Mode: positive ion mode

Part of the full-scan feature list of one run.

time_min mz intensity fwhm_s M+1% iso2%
12.87 241.884 3.1e1 21 - -
12.87 111.519 2.4e1 9 - -
12.87 112.516 1.5e1 10 - -
12.87 106.908 1.1e1 11 - -
12.89 158.961 2.2e1 13 - -
12.89 291.887 1.7e1 11 - -
12.89 244.883 1.3e1 18 - -
12.89 161.971 9.1e0 6 - -
12.89 102.120 4.1e0 9 - -
12.91 154.967 1.8e1 17 - -
12.91 285.911 6.1e0 7 - -
12.92 100.958 3.1e1 28 - -
12.92 284.893 1.4e1 7 - -
12.92 102.093 1.3e1 8 - -
12.94 188.981 7.5e0 7 - -
12.94 100.320 7.1e0 9 - -
12.96 284.907 1.4e1 10 - -
12.96 103.962 1.3e1 31 - -
12.96 161.971 9.1e0 6 - -
12.96 272.884 8.1e0 9 - -
12.96 396.327 8.1e0 7 - -
12.96 128.957 6.1e0 8 - -
12.96 274.899 6.1e0 9 - -
12.97 149.931 2.2e1 17 - -
12.97 113.012 1.1e1 8 - -
12.99 100.107 7.2e0 20 - -
13.01 114.961 1.8e1 15 - -
13.01 135.973 1.6e1 9 - -
13.01 313.902 1.4e1 10 - -
13.01 171.146 1.0e1 12 - -
13.03 245.877 2.6e1 8 - -
13.03 106.903 1.2e1 17 - -
13.03 256.914 9.1e0 6 - -
13.06 100.955 2.4e1 22 - -
13.06 281.047 1.5e1 9 - -
13.06 113.014 1.3e1 4 - -
13.06 183.967 9.1e0 7 - -
13.09 158.964 2.3e1 17 - -
13.09 128.034 8.9e0 13 - -
13.11 244.884 1.4e1 11 - -
13.11 570.459 1.1e1 7 - -
13.13 137.962 1.9e1 31 - -
13.13 154.966 1.4e1 5 - -
13.13 256.909 1.2e1 6 - -
13.14 245.883 3.1e1 8 - -
13.14 112.964 1.2e1 17 - -
13.14 102.006 1.2e1 18 - -
13.14 106.908 1.0e1 13 - -
13.16 101.099 7.9e0 5 - -
13.18 156.989 1.5e1 10 - -
13.18 111.967 1.4e1 8 - -
13.18 149.021 1.3e1 9 - -
13.18 746.547 9.4e0 10 - -
13.20 119.960 1.6e1 5 - -
13.20 109.970 9.7e0 11 - -
13.20 100.093 9.0e0 8 - -
13.21 114.960 1.9e1 9 - -
13.21 140.950 1.6e1 8 - -
13.21 153.957 1.2e1 11 - -
13.23 366.369 2.6e1 20 - -
13.23 391.283 2.0e1 20 - -
13.23 113.015 1.8e1 7 - -
13.23 130.962 5.1e0 6 - -
13.25 158.959 2.3e1 24 - -
13.26 187.923 1.7e1 18 - -
13.26 161.967 8.1e0 8 - -
13.28 137.966 1.6e1 20 - -
13.30 245.878 3.1e1 17 - -
13.30 367.371 9.1e0 9 - -
13.30 703.534 8.1e0 7 - -
13.30 440.353 6.4e0 9 - -
13.31 133.930 8.1e0 11 - -
13.31 101.890 6.1e0 11 - -
13.33 147.937 3.0e1 15 - -
13.33 291.882 2.0e1 10 - -
13.33 183.962 1.1e1 7 - -
13.33 106.904 1.0e1 10 - -
13.35 284.907 1.7e1 7 - -
13.35 153.124 1.4e1 12 - -
13.35 100.101 8.1e0 9 - -
13.37 186.975 2.7e1 13 - -
13.38 144.966 1.2e1 7 - -
13.38 283.265 1.1e1 12 - -
13.43 184.923 1.4e1 17 - -
13.43 111.970 8.1e0 9 - -
13.45 282.281 1.6e1 15 - -
13.45 154.966 1.5e1 19 - -
13.45 199.171 1.3e1 12 - -
13.47 284.909 1.6e1 5 - -
13.47 185.979 1.2e1 9 - -
13.48 142.991 2.3e1 10 - -
13.48 102.006 1.0e1 8 - -
13.48 509.405 5.1e0 8 - -
13.50 111.519 2.7e1 7 - -
13.50 108.515 2.3e1 4 - -
13.50 159.972 5.1e0 7 - -
13.52 102.954 7.1e0 9 - -
13.52 715.194 5.9e0 11 - -
13.55 252.856 1.7e1 9 - -
13.55 156.987 1.0e1 17 - -
